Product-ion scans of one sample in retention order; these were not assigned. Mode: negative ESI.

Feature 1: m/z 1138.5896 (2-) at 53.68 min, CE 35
idx	m/e	height
1	454.3087	27
2	838.3063	24
3	902.2604	36
4	951.3025	26
5	1047.6616	37
6	1056.3765	38
7	1120.9655	100
8	1121.7905	96
9	1804.8141	59
10	1805.8197	59

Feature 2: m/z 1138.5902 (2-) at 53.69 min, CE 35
idx	m/e	height
1	838.2568	38
2	901.9545	30
3	950.8505	28
4	1108.8567	29
5	1117.8848	30
6	1120.9492	100
7	1121.7935	66
8	1676.9744	25
9	1804.7650	56
10	1805.9006	42

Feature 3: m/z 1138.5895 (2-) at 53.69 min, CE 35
idx	m/e	height
1	837.9686	18
2	902.1577	19
3	950.6887	25
4	1056.0706	20
5	1108.6949	16
6	1117.5853	18
7	1120.9480	100
8	1676.8287	22
9	1804.8430	61
10	1884.9012	19

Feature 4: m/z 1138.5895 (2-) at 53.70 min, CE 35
idx	m/e	height
1	454.2810	21
2	838.2245	21
3	902.3667	29
4	950.8932	19
5	1047.3662	21
6	1108.7092	20
7	1117.9209	19
8	1121.2679	100
9	1804.8757	37
10	1805.8551	41

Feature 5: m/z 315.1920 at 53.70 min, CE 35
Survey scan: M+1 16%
idx	m/e	height
1	130.0047	100
2	166.0930	16
3	184.0202	57
4	199.0733	5
5	243.2494	7
6	271.3065	15

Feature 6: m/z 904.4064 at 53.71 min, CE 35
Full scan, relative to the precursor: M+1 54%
idx	m/e	height
1	642.4603	2
2	757.5423	15
3	775.5181	6
4	804.5965	8
5	868.4742	3
6	886.4131	100

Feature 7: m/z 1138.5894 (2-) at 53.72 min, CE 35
idx	m/e	height
1	902.1891	48
2	950.9655	34
3	1056.3032	36
4	1117.8525	38
5	1120.4897	38
6	1121.1361	100
7	1121.7959	67
8	1804.7938	77
9	1805.7987	65
10	1953.0963	98

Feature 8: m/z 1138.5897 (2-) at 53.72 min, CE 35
idx	m/e	height
1	902.1552	36
2	1047.2439	25
3	1056.1451	34
4	1108.8394	35
5	1117.7106	25
6	1120.5864	38
7	1121.2197	98
8	1676.8429	24
9	1804.8367	100
10	1885.0094	26

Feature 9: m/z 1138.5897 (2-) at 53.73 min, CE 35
idx	m/e	height
1	902.2565	30
2	950.8416	28
3	1047.5873	26
4	1056.3677	26
5	1109.3611	31
6	1117.8822	26
7	1120.9591	100
8	1121.7349	100
9	1804.8694	61
10	1805.8909	61

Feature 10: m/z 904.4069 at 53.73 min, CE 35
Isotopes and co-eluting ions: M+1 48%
idx	m/e	height
1	757.5044	15
2	775.4620	6
3	804.5274	9
4	868.5169	3
5	886.4476	100

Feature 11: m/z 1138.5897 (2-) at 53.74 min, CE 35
idx	m/e	height
1	454.2854	20
2	902.7415	27
3	951.6992	18
4	1056.8228	22
5	1109.4647	19
6	1121.4427	100
7	1122.1938	39
8	1677.8318	17
9	1805.9352	46
10	1806.8834	26

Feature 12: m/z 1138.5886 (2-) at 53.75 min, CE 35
idx	m/e	height
1	454.3470	24
2	838.0375	35
3	950.7489	31
4	1047.2812	26
5	1117.7085	31
6	1120.6151	61
7	1121.2389	100
8	1579.8087	24
9	1676.8407	30
10	1804.8215	79

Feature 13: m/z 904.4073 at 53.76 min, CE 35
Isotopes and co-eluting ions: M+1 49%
idx	m/e	height
1	642.4716	2
2	757.5139	15
3	775.4488	6
4	804.4748	9
5	868.4772	5
6	886.4250	100

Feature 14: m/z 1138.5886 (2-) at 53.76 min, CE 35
idx	m/e	height
1	454.3181	16
2	902.6232	23
3	951.3256	17
4	1056.7261	19
5	1118.2255	26
6	1121.4548	100
7	1122.3691	48
8	1805.9309	48
9	1806.8549	27
10	1885.7870	17

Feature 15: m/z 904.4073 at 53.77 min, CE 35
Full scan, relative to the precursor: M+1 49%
idx	m/e	height
1	642.4544	2
2	757.4272	16
3	758.4473	10
4	775.4577	8
5	776.3986	4
6	804.4736	10
7	805.5252	5
8	868.4423	3
9	886.5002	100
10	887.4465	61

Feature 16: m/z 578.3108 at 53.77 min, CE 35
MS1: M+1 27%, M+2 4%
idx	m/e	height
1	262.1501	22
2	315.2421	100

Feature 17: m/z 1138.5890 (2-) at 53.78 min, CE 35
idx	m/e	height
1	902.5934	20
2	1047.7849	20
3	1056.5326	18
4	1109.3617	18
5	1118.3152	24
6	1121.0609	33
7	1121.8019	100
8	1804.8737	18
9	1805.9108	46
10	1806.8206	28

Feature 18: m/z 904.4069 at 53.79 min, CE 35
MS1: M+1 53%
idx	m/e	height
1	757.4568	15
2	758.4040	14
3	775.4474	6
4	776.4362	6
5	804.5056	8
6	805.5400	6
7	868.4030	4
8	869.4312	3
9	886.4789	100
10	887.4480	82

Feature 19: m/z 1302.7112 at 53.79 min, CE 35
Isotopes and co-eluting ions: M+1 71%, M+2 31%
idx	m/e	height
1	1143.6072	6
2	1258.6445	100

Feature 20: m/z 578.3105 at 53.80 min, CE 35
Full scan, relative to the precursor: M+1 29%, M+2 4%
idx	m/e	height
1	262.1367	19
2	315.3062	100

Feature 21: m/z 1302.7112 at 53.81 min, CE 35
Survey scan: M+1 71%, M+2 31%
idx	m/e	height
1	1143.5786	6
2	1258.6274	100
3	1259.6888	9

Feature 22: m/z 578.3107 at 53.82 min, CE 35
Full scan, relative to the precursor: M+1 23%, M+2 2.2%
idx	m/e	height
1	262.1243	22
2	315.2156	100

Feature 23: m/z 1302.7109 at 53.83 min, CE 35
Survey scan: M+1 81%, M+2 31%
idx	m/e	height
1	1143.5544	6
2	1258.6278	100

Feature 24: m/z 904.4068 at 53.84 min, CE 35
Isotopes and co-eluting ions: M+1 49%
idx	m/e	height
1	757.3936	11
2	758.5228	14
3	775.3788	5
4	776.5125	7
5	804.5039	7
6	805.5794	7
7	869.3917	3
8	886.4773	57
9	887.4684	100

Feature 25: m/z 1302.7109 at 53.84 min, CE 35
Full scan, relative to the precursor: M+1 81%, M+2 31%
idx	m/e	height
1	1143.5427	5
2	1258.6741	100
3	1259.7622	10

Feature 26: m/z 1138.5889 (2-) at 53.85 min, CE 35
idx	m/e	height
1	838.8676	14
2	951.4067	14
3	1057.3676	32
4	1119.0067	22
5	1122.0297	100
6	1122.7023	42
7	1805.8365	25
8	1806.8116	40
9	1807.9113	29
10	1886.9318	14

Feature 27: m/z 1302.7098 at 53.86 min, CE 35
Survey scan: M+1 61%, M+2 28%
idx	m/e	height
1	1143.5593	6
2	1258.6230	100

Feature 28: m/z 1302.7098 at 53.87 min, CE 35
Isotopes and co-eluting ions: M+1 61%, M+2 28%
idx	m/e	height
1	1143.5846	6
2	1258.6729	100
3	1259.7024	17

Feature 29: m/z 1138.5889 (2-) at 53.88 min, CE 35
idx	m/e	height
1	838.9025	16
2	902.8455	19
3	1057.7983	17
4	1109.9778	27
5	1118.9629	30
6	1121.9631	100
7	1122.6947	74
8	1805.9850	21
9	1806.9133	43
10	1807.8805	36

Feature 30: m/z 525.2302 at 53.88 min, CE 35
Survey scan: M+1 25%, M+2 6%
idx	m/e	height
1	262.1823	100
2	437.2570	6

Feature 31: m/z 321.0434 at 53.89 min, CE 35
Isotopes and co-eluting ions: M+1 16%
idx	m/e	height
1	121.0160	10
2	134.9704	3
3	200.9708	4
4	241.0691	100

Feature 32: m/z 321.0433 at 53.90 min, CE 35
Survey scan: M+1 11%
idx	m/e	height
1	120.9916	9
2	134.9275	4
3	201.0598	4
4	241.1149	100

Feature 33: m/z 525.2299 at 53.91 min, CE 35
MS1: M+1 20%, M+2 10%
idx	m/e	height
1	262.2096	100
2	437.3032	2
3	438.2919	3

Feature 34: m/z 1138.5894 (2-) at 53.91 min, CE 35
idx	m/e	height
1	839.4468	11
2	902.7147	12
3	1048.4740	12
4	1057.7122	12
5	1109.9886	18
6	1121.9338	44
7	1122.6848	50
8	1806.9290	21
9	1807.8563	24
10	1947.1746	100

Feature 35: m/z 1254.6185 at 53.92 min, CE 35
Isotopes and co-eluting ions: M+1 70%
idx	m/e	height
1	431.3738	11
2	546.3439	5
3	772.3101	3
4	790.5123	15
5	861.5924	5
6	950.6469	20
7	1135.6191	11
8	1179.6460	16
9	1192.6974	5
10	1236.5620	100

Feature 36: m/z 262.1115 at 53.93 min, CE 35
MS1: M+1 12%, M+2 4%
idx	m/e	height
1	85.0154	6
2	113.0796	4
3	147.9810	22
4	149.0896	4
5	170.0831	68
6	171.0791	35
7	214.1355	100
8	215.0728	39
9	218.0836	54
10	219.1656	27

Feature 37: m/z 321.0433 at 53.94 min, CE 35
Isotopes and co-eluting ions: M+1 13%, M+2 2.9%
idx	m/e	height
1	120.9936	10
2	135.0534	2
3	200.9132	5
4	241.1517	100

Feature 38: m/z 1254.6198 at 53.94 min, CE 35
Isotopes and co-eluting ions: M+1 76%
idx	m/e	height
1	431.2663	13
2	546.4758	5
3	772.5161	3
4	790.4823	9
5	861.3950	3
6	950.5713	23
7	1135.6660	18
8	1179.5502	19
9	1192.5288	5
10	1236.6472	100

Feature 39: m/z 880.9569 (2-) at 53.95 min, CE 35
idx	m/e	height
1	693.6516	2
2	722.0816	5
3	732.5828	9
4	750.4982	6
5	778.5878	2
6	828.0848	100
7	850.0283	10
8	858.9321	6

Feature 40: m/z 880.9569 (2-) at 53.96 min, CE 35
idx	m/e	height
1	693.7669	4
2	721.9968	3
3	732.5792	3
4	750.4640	4
5	763.6539	2
6	778.5076	2
7	828.2285	100
8	850.0052	5
9	850.6577	4
10	859.2220	8

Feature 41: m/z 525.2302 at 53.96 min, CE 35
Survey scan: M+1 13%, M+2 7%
idx	m/e	height
1	262.1397	100
2	438.4129	2

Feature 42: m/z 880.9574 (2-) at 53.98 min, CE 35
idx	m/e	height
1	693.5219	2
2	722.1002	6
3	732.6181	4
4	750.5299	6
5	778.4479	3
6	816.5259	2
7	828.0236	100
8	849.9026	6
9	858.9597	7

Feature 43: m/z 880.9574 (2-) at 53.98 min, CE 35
idx	m/e	height
1	722.1459	3
2	732.5106	3
3	750.4587	3
4	819.1627	2
5	828.2131	100
6	850.1291	9
7	859.2409	8

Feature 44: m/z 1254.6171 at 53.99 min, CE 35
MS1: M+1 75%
idx	m/e	height
1	431.2865	11
2	546.3618	5
3	790.4620	10
4	932.5753	4
5	950.5967	25
6	1135.6996	19
7	1179.5017	20
8	1192.6799	5
9	1232.0306	3
10	1236.5715	100

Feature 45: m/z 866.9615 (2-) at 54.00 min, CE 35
idx	m/e	height
1	823.0499	100
2	844.9318	91

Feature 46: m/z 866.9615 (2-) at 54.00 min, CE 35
idx	m/e	height
1	823.2269	97
2	845.0936	100

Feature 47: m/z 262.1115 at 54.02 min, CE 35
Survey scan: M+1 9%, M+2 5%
idx	m/e	height
1	85.0116	5
2	113.0265	5
3	148.0444	17
4	170.0634	62
5	171.1016	10
6	214.1637	100
7	218.1254	50

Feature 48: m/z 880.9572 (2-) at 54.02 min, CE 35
idx	m/e	height
1	693.4608	2
2	722.0422	6
3	732.5275	2
4	750.6229	2
5	763.5123	2
6	778.5215	3
7	819.0993	2
8	828.0656	100
9	849.9872	9
10	858.9247	6

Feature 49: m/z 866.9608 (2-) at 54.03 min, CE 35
idx	m/e	height
1	823.2253	98
2	845.1419	100

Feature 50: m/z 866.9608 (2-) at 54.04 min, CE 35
idx	m/e	height
1	823.0312	100
2	844.9131	97

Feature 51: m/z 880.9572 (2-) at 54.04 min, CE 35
idx	m/e	height
1	693.6327	3
2	721.9271	3
3	763.6662	3
4	816.6168	2
5	819.1324	2
6	828.2402	100
7	829.0504	3
8	849.8279	5
9	850.4834	4
10	859.2275	6

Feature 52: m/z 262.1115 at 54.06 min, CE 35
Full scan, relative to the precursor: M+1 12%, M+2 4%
idx	m/e	height
1	85.0281	7
2	113.0761	4
3	130.1251	3
4	147.9646	16
5	170.0141	76
6	171.1083	9
7	214.1554	100
8	218.1118	55

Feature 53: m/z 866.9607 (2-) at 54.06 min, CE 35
idx	m/e	height
1	823.0353	95
2	844.9325	100

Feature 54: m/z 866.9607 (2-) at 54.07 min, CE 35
idx	m/e	height
1	823.2476	100
2	845.1691	90

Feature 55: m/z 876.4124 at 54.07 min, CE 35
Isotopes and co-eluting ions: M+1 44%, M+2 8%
idx	m/e	height
1	317.1166	3
2	415.3161	5
3	487.3703	4
4	632.3644	17
5	747.4211	100
6	814.4359	3
7	832.4247	5
8	858.4680	27

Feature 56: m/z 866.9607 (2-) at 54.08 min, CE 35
idx	m/e	height
1	823.3055	84
2	824.0503	10
3	844.3150	5
4	845.2831	100

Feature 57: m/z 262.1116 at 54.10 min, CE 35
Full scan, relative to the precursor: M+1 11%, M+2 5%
idx	m/e	height
1	84.9623	7
2	113.0267	6
3	115.0262	3
4	130.0992	12
5	148.0172	21
6	170.0036	80
7	171.1113	9
8	214.1474	100
9	218.0741	67
10	244.2330	4

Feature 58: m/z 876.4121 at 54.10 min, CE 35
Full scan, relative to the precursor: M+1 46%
idx	m/e	height
1	317.1918	3
2	415.3369	3
3	487.2262	2
4	632.4601	15
5	747.4075	100
6	814.5040	4
7	832.4207	7
8	858.3799	22

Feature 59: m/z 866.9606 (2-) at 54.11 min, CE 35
idx	m/e	height
1	823.3422	82
2	824.0584	8
3	844.0924	5
4	845.2990	100

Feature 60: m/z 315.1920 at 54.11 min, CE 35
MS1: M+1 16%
idx	m/e	height
1	130.0575	100
2	165.9640	15
3	184.0663	57
4	199.2401	6
5	243.2286	6
6	271.2742	16
7	297.0981	3

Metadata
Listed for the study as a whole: food metagenome, blank sample
MS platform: LTQ-FT (Thermo Fisher Scientific)
Run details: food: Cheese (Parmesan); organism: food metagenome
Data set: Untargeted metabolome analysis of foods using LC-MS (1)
